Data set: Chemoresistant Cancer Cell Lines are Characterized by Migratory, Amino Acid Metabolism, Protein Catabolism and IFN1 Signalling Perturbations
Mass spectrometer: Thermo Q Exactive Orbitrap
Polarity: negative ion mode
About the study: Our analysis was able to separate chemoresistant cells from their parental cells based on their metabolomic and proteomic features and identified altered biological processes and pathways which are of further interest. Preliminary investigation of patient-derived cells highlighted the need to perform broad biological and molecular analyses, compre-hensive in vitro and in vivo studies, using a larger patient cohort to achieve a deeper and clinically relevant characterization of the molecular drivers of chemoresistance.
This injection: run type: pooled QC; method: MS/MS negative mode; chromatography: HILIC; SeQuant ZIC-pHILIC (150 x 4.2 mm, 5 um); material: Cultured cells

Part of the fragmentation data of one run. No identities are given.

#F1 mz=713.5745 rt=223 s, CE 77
small at m/z 283.264, 281.247, 79.957, 255.232, 115.049.
medium at m/z 116.040, 78.959, 253.217, 71.014.
large at m/z 117.036.

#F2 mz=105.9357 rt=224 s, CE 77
small at m/z 63.962, 76.891, 79.869.
large at m/z 105.936.

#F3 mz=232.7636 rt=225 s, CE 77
small at m/z 232.763, 92.068.
large at m/z 134.865, 132.868.

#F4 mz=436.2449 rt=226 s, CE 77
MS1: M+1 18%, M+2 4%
small at m/z 80.940, 232.109, 92.067, 290.186, 289.179.
medium at m/z 375.247, 60.993, 61.988.
large at m/z 374.244, 78.959.

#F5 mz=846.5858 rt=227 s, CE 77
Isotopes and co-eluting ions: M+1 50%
small at m/z 152.996, 71.014, 92.068, 163.017, 96.969, 179.011.
medium at m/z 125.001, 282.251.
large at m/z 78.959, 281.248.

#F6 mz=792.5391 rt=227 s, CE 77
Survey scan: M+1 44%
small at m/z 125.001, 281.248, 227.202, 256.236, 254.220, 92.067, 152.995.
medium at m/z 255.233, 253.217.
large at m/z 78.959.

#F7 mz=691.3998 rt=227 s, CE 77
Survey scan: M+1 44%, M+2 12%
small at m/z 92.065, 117.034, 75.010, 193.052, 78.959, 295.353, 299.801.
medium at m/z 71.991, 192.048.
large at m/z 74.007.

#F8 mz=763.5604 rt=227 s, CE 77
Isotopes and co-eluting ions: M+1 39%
small at m/z 96.969, 125.001, 227.202, 253.216, 84.951, 122.985, 92.070, 62.964, 82.954.
large at m/z 78.959.

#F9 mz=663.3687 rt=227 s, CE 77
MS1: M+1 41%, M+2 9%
small at m/z 78.959, 117.035, 379.879, 501.583.
medium at m/z 71.991, 192.049.
large at m/z 74.007.

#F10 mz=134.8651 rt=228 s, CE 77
small at m/z 92.069, 81.889, 64.890.
large at m/z 134.865.

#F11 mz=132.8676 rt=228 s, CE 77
small at m/z 92.070.
large at m/z 132.868.

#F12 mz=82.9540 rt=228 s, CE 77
medium at m/z 66.959.
large at m/z 82.954.

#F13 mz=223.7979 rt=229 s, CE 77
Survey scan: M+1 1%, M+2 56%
small at m/z 83.050, 223.797, 81.034, 124.905, 134.865, 92.065, 92.070, 52.053.
large at m/z 123.902, 125.899.

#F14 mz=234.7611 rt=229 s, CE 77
small at m/z 220.147, 92.066, 234.759.
medium at m/z 132.868.
large at m/z 134.865, 136.863.

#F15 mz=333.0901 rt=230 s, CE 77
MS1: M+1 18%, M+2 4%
small at m/z 75.006, 193.051, 117.034, 192.048, 92.069, 72.995.
medium at m/z 71.991, 75.010.
large at m/z 74.007, 76.003.

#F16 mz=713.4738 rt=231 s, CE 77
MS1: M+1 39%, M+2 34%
small at m/z 631.122, 74.007, 404.282.
medium at m/z 78.959, 116.040, 253.217, 71.014, 281.247.
large at m/z 117.036, 92.069.

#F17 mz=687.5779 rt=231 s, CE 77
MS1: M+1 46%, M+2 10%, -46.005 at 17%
medium at m/z 117.036, 284.269, 256.236, 78.959, 74.007, 116.040, 592.980.
large at m/z 283.263, 255.233, 92.067.

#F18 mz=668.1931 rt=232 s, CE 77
small at m/z 92.067, 76.003, 78.959, 117.034, 114.936, 75.010.
medium at m/z 71.991, 192.049, 255.233.
large at m/z 74.007.

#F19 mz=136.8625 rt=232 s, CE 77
small at m/z 92.068, 68.995.
large at m/z 136.862.

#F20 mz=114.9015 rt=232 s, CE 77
small at m/z 92.065, 92.070, 54.941.
large at m/z 114.901.

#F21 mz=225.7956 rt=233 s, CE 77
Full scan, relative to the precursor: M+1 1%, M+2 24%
small at m/z 83.050, 81.034, 225.795, 92.067, 134.866, 126.903, 153.873.
medium at m/z 127.897, 123.902.
large at m/z 125.900.

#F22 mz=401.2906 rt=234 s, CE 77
medium at m/z 203.869, 212.835, 205.867, 116.934, 214.833, 123.902, 284.267, 125.899.
large at m/z 114.936, 283.264.

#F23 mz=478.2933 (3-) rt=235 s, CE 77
small at m/z 196.038, 140.012.
medium at m/z 116.934, 282.252, 214.832, 123.902, 212.834, 125.899.
large at m/z 281.248, 114.936.

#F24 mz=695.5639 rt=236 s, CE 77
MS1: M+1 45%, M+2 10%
small at m/z 539.728, 126.084, 259.325.
medium at m/z 78.959, 284.266, 256.235, 76.003.
large at m/z 255.232, 283.265, 92.068.

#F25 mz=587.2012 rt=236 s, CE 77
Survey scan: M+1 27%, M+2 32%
small at m/z 114.936, 116.934, 508.305, 502.883, 384.903, 241.259, 120.889.
medium at m/z 78.959, 132.867.
large at m/z 134.865.

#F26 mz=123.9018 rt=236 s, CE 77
small at m/z 92.065, 92.070, 117.996.
large at m/z 123.902.

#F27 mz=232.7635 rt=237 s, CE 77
small at m/z 148.145, 92.070, 214.213.
large at m/z 134.865, 132.868.

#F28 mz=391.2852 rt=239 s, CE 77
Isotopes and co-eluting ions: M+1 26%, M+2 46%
small at m/z 91.939, 60.009, 114.936.
medium at m/z 123.902, 345.280, 127.897, 89.941, 343.264.
large at m/z 391.285, 125.900.

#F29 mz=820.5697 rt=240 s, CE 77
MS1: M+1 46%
small at m/z 282.252, 152.996, 256.236, 253.217, 92.066, 71.014.
medium at m/z 281.248, 255.233, 125.001.
large at m/z 78.959.

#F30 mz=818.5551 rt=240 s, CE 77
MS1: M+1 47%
small at m/z 255.232, 152.995, 279.233, 282.251, 71.014, 92.067.
medium at m/z 281.248, 253.217, 125.001.
large at m/z 78.959.
